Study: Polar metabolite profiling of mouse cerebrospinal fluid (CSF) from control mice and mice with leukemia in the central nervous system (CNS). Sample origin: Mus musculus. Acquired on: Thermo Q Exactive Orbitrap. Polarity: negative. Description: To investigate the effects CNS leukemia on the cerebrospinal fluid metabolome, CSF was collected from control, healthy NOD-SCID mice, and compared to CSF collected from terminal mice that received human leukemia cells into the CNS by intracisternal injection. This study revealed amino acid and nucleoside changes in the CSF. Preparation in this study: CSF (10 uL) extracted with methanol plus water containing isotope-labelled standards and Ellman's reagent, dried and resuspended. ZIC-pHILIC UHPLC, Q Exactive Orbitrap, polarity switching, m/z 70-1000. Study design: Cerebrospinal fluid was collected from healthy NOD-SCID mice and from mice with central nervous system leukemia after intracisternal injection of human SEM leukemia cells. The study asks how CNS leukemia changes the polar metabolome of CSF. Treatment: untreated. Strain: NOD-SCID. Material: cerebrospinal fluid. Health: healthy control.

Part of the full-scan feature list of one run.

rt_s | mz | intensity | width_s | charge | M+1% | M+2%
1049 | 188.931 | 5.5e5 | 6 | - | - | -
1051 | 852.715 | 9.3e5 | 17 | - | - | -
1051 | 228.941 | 6.3e5 | 16 | - | - | -
1051 | 237.932 | 4.5e5 | 3 | - | - | -
1052 | 124.002 | 2.3e6 | 8 | - | - | -
1052 | 673.770 | 2.0e6 | 14 | 1 | 19 | -
1052 | 121.070 | 1.5e6 | 54 | - | - | -
1052 | 162.954 | 1.2e6 | 8 | - | - | -
1052 | 746.747 | 1.2e6 | 14 | - | - | -
1052 | 799.731 | 9.7e5 | 13 | 1 | 30 | -
1052 | 779.735 | 9.1e5 | 16 | - | - | -
1052 | 100.987 | 6.8e5 | 11 | - | - | -
1052 | 905.695 | 6.7e5 | 14 | - | - | -
1052 | 991.664 | 5.8e5 | 10 | - | - | -
1052 | 145.979 | 4.6e5 | 13 | - | - | -
1052 | 228.917 | 4.5e5 | 16 | - | - | -
1054 | 620.787 | 1.9e6 | 14 | 1 | 17 | -
1054 | 693.766 | 1.7e6 | 13 | 1 | 21 | -
1054 | 726.751 | 1.7e6 | 14 | - | - | -
1054 | 640.782 | 1.6e6 | 14 | 1 | 25 | -
1054 | 260.952 | 8.2e5 | 27 | - | - | -
1054 | 885.699 | 8.2e5 | 13 | - | - | -
1054 | 204.971 | 7.2e5 | 40 | - | - | -
1055 | 409.357 | 6.1e5 | 13 | - | - | -
1055 | 946.670 | 2.0e6 | 16 | - | - | -
1055 | 832.717 | 8.1e5 | 14 | - | - | -
1055 | 924.686 | 6.0e5 | 16 | - | - | -
1055 | 82.975 | 5.4e5 | 11 | - | - | -
1055 | 880.696 | 5.0e5 | 17 | - | - | -
1057 | 562.800 | 5.4e6 | 16 | 1 | 7 | 10
1057 | 375.870 | 5.1e6 | 17 | 1 | 14 | -
1057 | 840.706 | 3.7e6 | 17 | 1 | 11 | 13
1057 | 734.738 | 2.3e6 | 17 | - | - | -
1057 | 124.002 | 2.0e6 | 6 | - | - | -
1057 | 567.803 | 1.7e6 | 15 | 1 | 15 | -
1057 | 587.799 | 1.2e6 | 13 | - | - | -
1057 | 500.825 | 1.2e6 | 18 | - | - | -
1057 | 461.838 | 1.1e6 | 13 | - | - | -
1057 | 162.954 | 1.1e6 | 11 | - | - | -
1057 | 438.930 | 1.1e6 | 25 | 1 | 26 | 8
1057 | 227.966 | 8.4e5 | 16 | - | - | -
1057 | 750.715 | 7.8e5 | 18 | - | - | -
1057 | 648.769 | 6.6e5 | 14 | 1 | 29 | -
1057 | 754.736 | 6.2e5 | 11 | - | - | -
1057 | 630.772 | 5.4e5 | 14 | - | - | -
1057 | 774.732 | 5.3e5 | 21 | - | - | -
1057 | 376.371 | 5.2e5 | 14 | - | - | -
1057 | 227.022 | 5.2e5 | 40 | - | - | -
1057 | 787.721 | 4.7e5 | 10 | - | - | -
1057 | 670.764 | 4.5e5 | 13 | - | - | -
1058 | 418.841 | 1.1e6 | 19 | - | - | -
1059 | 105.019 | 4.3e6 | 13 | - | - | -
1059 | 668.766 | 1.2e6 | 17 | - | - | -
1059 | 70.030 | 1.1e6 | 57 | - | - | -
1059 | 342.884 | 8.6e5 | 16 | - | - | -
1059 | 681.757 | 6.9e5 | 14 | 1 | 26 | -
1059 | 302.891 | 6.6e5 | 11 | - | - | -
1059 | 575.790 | 5.7e5 | 10 | - | - | -
1059 | 962.642 | 5.4e5 | 14 | - | - | -
1059 | 595.786 | 4.5e5 | 13 | - | - | -
1060 | 856.679 | 1.2e6 | 16 | 1 | 16 | 17
1060 | 288.896 | 9.2e5 | 21 | - | - | -
1060 | 356.375 | 6.4e5 | 16 | - | - | -
1062 | 226.018 | 4.5e6 | 101 | - | - | -
1062 | 284.899 | 2.2e6 | 20 | - | - | -
1062 | 363.860 | 1.6e6 | 15 | - | - | -
1062 | 272.901 | 5.6e5 | 19 | - | - | -
1062 | 127.004 | 5.4e5 | 6 | - | - | -
1062 | 469.825 | 4.8e5 | 12 | 1 | 23 | -
1062 | 684.741 | 4.7e5 | 15 | - | - | -
1062 | 378.866 | 4.7e5 | 15 | - | - | -
1063 | 538.781 | 1.7e6 | 17 | - | - | -
1063 | 578.774 | 1.1e6 | 17 | - | - | -
1063 | 644.747 | 1.1e6 | 17 | - | - | -
1063 | 432.817 | 2.9e6 | 19 | - | - | -
1063 | 160.950 | 1.8e6 | 35 | - | - | -
1063 | 383.857 | 8.9e5 | 18 | 1 | 22 | -
1063 | 180.932 | 7.9e5 | 24 | - | - | -
1065 | 306.986 | 2.4e6 | 3 | 1 | 11 | 9
1065 | 416.948 | 2.0e6 | 3 | 1 | 15 | 6
1065 | 472.809 | 2.0e6 | 19 | - | - | -
1065 | 257.982 | 1.9e6 | 3 | - | - | -
1065 | 246.904 | 1.7e6 | 21 | - | - | -
1065 | 145.014 | 1.4e6 | 11 | - | - | -
1065 | 259.985 | 1.3e6 | 17 | 1 | 17 | -
1065 | 372.958 | 9.2e5 | 21 | 1 | 12 | -
1065 | 432.922 | 8.4e5 | 18 | - | - | -
1065 | 350.976 | 8.1e5 | 17 | 1 | 20 | -
1065 | 456.940 | 6.6e5 | 4 | - | - | -
1065 | 424.830 | 5.9e5 | 11 | - | - | -
1065 | 364.992 | 5.8e5 | 4 | - | - | -
1065 | 161.958 | 5.6e5 | 24 | - | - | -
1065 | 328.850 | 4.7e5 | 19 | - | - | -
1066 | 138.942 | 4.7e6 | 18 | - | - | -
1066 | 245.909 | 5.9e5 | 22 | - | - | -
1068 | 454.903 | 4.8e5 | 20 | 1 | 15 | -
1068 | 388.932 | 4.8e5 | 17 | 1 | 14 | 15
1069 | 366.845 | 2.8e6 | 20 | 1 | 3 | -
1070 | 182.931 | 5.2e6 | 27 | - | - | -
1070 | 116.960 | 4.5e6 | 32 | - | - | -
